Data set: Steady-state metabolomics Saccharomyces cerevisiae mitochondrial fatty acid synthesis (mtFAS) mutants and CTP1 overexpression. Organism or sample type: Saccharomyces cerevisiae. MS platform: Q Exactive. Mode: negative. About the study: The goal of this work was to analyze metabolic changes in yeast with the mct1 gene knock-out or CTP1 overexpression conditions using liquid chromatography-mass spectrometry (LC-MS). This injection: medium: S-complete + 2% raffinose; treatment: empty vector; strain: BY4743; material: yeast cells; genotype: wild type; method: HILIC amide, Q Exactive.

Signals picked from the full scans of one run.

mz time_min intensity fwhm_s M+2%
229.048 8.36 9.4e6 3 -
116.929 8.36 7.6e6 1 -
113.061 8.36 3.1e6 1 -
136.892 8.36 4.8e6 2 -
90.010 8.37 2.9e6 1 -
91.030 8.37 8.2e6 1 -
83.025 8.37 7.7e6 1 -
132.057 8.37 5.9e6 1 -
134.036 8.37 5.0e6 1 -
148.052 8.37 4.9e6 1 -
98.025 8.37 4.7e6 1 -
122.036 8.37 4.4e6 1 -
145.052 8.37 3.9e6 1 -
120.057 8.37 3.9e6 1 -
136.052 8.37 3.8e6 1 -
107.037 8.37 3.7e6 1 -
107.025 8.37 3.6e6 1 -
105.046 8.37 3.4e6 1 -
124.052 8.37 3.3e6 1 -
95.025 8.37 3.3e6 1 -
171.068 8.37 3.2e6 1 -
157.052 8.37 2.9e6 1 -
142.051 8.38 1.6e7 1 12
180.067 8.38 7.0e6 2 -
217.048 8.38 6.1e6 1 -
215.033 8.38 4.7e6 2 -
179.056 8.38 4.0e6 1 -
89.025 8.38 3.6e6 1 -
111.020 8.38 3.1e6 1 -
142.051 8.41 1.1e7 1 -
181.072 8.41 9.0e6 1 -
83.025 8.41 4.8e6 1 -
91.030 8.41 4.5e6 1 -
132.057 8.41 3.5e6 1 -
134.036 8.41 3.4e6 1 -
98.025 8.41 3.2e6 1 -
122.036 8.41 3.1e6 1 -
148.052 8.41 3.0e6 1 -
116.929 8.42 3.3e6 1 -
116.929 8.43 3.1e6 1 -
229.048 8.45 1.0e7 2 -
180.067 8.45 3.5e6 4 -
120.057 8.45 3.1e6 1 -
134.036 8.45 3.0e6 1 -
90.010 8.46 3.2e6 2 -
131.037 8.46 2.9e6 2 -
134.895 8.47 6.6e6 2 -
142.051 8.47 1.2e7 1 -
115.060 8.47 9.2e6 1 -
181.072 8.47 9.1e6 1 -
116.072 8.47 6.5e6 2 -
179.056 8.47 4.4e6 1 -
215.033 8.47 4.1e6 2 -
113.025 8.47 3.0e6 1 -
85.004 8.47 4.7e6 11 -
89.025 8.47 3.8e6 1 -
367.105 8.48 7.3e6 2 -
369.121 8.48 6.8e6 2 -
142.051 8.50 8.8e6 1 -
215.033 8.50 8.9e6 1 -
179.056 8.50 6.6e6 1 -
116.929 8.50 6.2e6 1 -
85.004 8.50 5.3e6 2 -
89.025 8.50 4.5e6 1 -
101.025 8.50 4.2e6 1 -
278.981 8.50 3.9e6 2 -
111.020 8.50 3.4e6 1 -
113.025 8.50 3.2e6 1 -
135.030 8.50 3.0e6 1 -
91.030 8.52 3.6e6 1 -
83.025 8.52 3.3e6 1 -
134.036 8.52 3.1e6 1 -
132.057 8.52 3.1e6 1 -
120.057 8.52 2.9e6 1 -
90.010 8.53 3.5e6 1 -
131.037 8.53 2.9e6 3 -
179.056 8.54 4.6e6 1 -
116.929 8.54 4.3e6 1 -
142.051 8.54 4.0e6 1 -
101.025 8.54 3.6e6 1 -
181.072 8.54 3.0e6 1 -
174.077 8.55 4.8e6 2 -
134.895 8.55 4.0e6 1 -
205.083 8.55 3.6e6 2 -
134.036 8.57 4.1e6 1 -
120.057 8.57 4.1e6 1 -
148.052 8.57 3.6e6 1 -
157.052 8.57 3.3e6 1 -
131.037 8.57 3.2e6 1 -
171.068 8.57 3.0e6 1 -
91.030 8.57 3.0e6 1 -
367.105 8.58 1.6e7 1 -
175.061 8.58 1.4e7 1 -
369.121 8.58 6.0e6 1 -
205.083 8.58 3.4e6 2 -
101.025 8.61 4.1e6 1 -
161.046 8.61 3.6e6 2 -
83.025 8.63 4.4e6 1 -
91.030 8.63 4.2e6 1 -
122.036 8.63 3.1e6 1 -
367.105 8.64 9.8e6 2 2
174.077 8.64 8.0e6 3 -
161.046 8.64 7.1e6 1 -
101.025 8.64 6.7e6 1 -
145.015 8.64 4.6e6 1 -
205.083 8.64 4.4e6 3 -
134.895 8.64 4.3e6 2 -
116.929 8.64 4.2e6 2 -
179.056 8.64 3.9e6 1 -
215.033 8.64 3.5e6 2 -
132.057 8.65 5.2e6 1 -
120.057 8.65 5.1e6 1 -
134.036 8.65 4.5e6 2 -
157.052 8.65 4.4e6 2 -
131.037 8.65 4.2e6 1 -
90.010 8.65 4.1e6 1 -
171.068 8.65 4.0e6 2 -
148.052 8.65 3.3e6 2 -
145.052 8.65 3.1e6 1 -
83.025 8.66 3.2e6 1 -
85.004 8.69 4.8e6 7 -
175.061 8.70 1.5e7 1 1
161.046 8.70 4.4e6 1 -
101.025 8.70 4.3e6 1 -
134.036 8.70 4.6e6 2 9
148.052 8.70 4.5e6 2 -
122.036 8.70 4.5e6 1 17
98.025 8.70 3.9e6 2 -
136.052 8.70 3.5e6 1 -
95.025 8.70 3.4e6 2 7
125.036 8.70 3.2e6 2 -
107.025 8.70 3.0e6 2 -
111.020 8.70 3.0e6 2 -
137.036 8.70 2.9e6 2 -
83.025 8.71 6.0e6 2 -
91.030 8.72 4.9e6 2 -
132.057 8.72 3.4e6 2 -
122.036 8.72 3.8e6 1 -
175.061 8.73 6.5e6 2 -
175.061 8.77 7.9e6 3 -
161.046 8.78 3.0e6 2 -
98.025 8.78 3.7e6 2 -
83.025 8.79 8.5e6 1 -
91.030 8.79 8.3e6 1 -
134.036 8.79 5.8e6 1 -
122.036 8.79 5.5e6 1 -
148.052 8.79 5.4e6 1 -
132.057 8.79 5.4e6 1 -
120.057 8.79 3.9e6 1 -
136.052 8.79 3.8e6 1 -
95.025 8.79 3.8e6 1 -
105.046 8.79 3.6e6 1 -
124.052 8.79 3.5e6 2 -
145.052 8.79 3.4e6 1 -
157.052 8.79 3.4e6 1 -
131.037 8.79 3.3e6 1 -
90.010 8.79 3.3e6 1 -
107.025 8.79 3.3e6 1 -
92.026 8.79 3.1e6 1 -
175.062 8.82 7.8e6 1 -
83.025 8.83 4.3e6 1 -
91.030 8.83 3.6e6 1 -
134.036 8.83 3.3e6 1 -
161.046 8.83 3.1e6 2 -
132.057 8.83 3.1e6 1 -
90.010 8.83 3.0e6 1 -
120.057 8.83 2.9e6 1 -
175.061 8.85 8.1e6 2 -
161.046 8.85 3.4e6 1 -
85.004 8.90 4.3e6 3 -
161.046 8.90 2.9e6 1 -
83.025 8.91 3.5e6 1 -
175.061 8.95 1.1e7 1 -
85.004 8.95 4.6e6 4 -
134.895 8.95 4.0e6 2 -
83.025 8.95 3.1e6 1 -
117.020 8.95 6.9e6 1 -
83.025 8.97 3.7e6 2 -
91.030 8.97 3.3e6 2 -
175.061 8.98 7.2e6 1 -
134.895 8.98 3.4e6 2 -
117.020 9.02 8.9e6 1 -
175.061 9.03 5.9e6 2 -
85.004 9.05 3.7e6 7 -
73.029 9.06 5.7e6 2 -
175.061 9.10 5.4e6 2 -
73.029 9.11 8.4e6 1 -
83.025 9.11 3.2e6 1 -
73.029 9.14 1.1e7 1 -
175.061 9.14 7.9e6 1 -
85.005 9.14 3.6e6 2 -
99.009 9.14 3.1e6 2 -
83.025 9.18 4.2e6 1 -
91.030 9.18 3.5e6 1 -
85.004 9.19 3.6e6 3 -
73.029 9.19 1.2e7 2 -
175.061 9.19 1.2e7 1 1
134.895 9.19 4.1e6 1 -
99.009 9.19 3.4e6 2 -
175.061 9.23 7.6e6 1 -
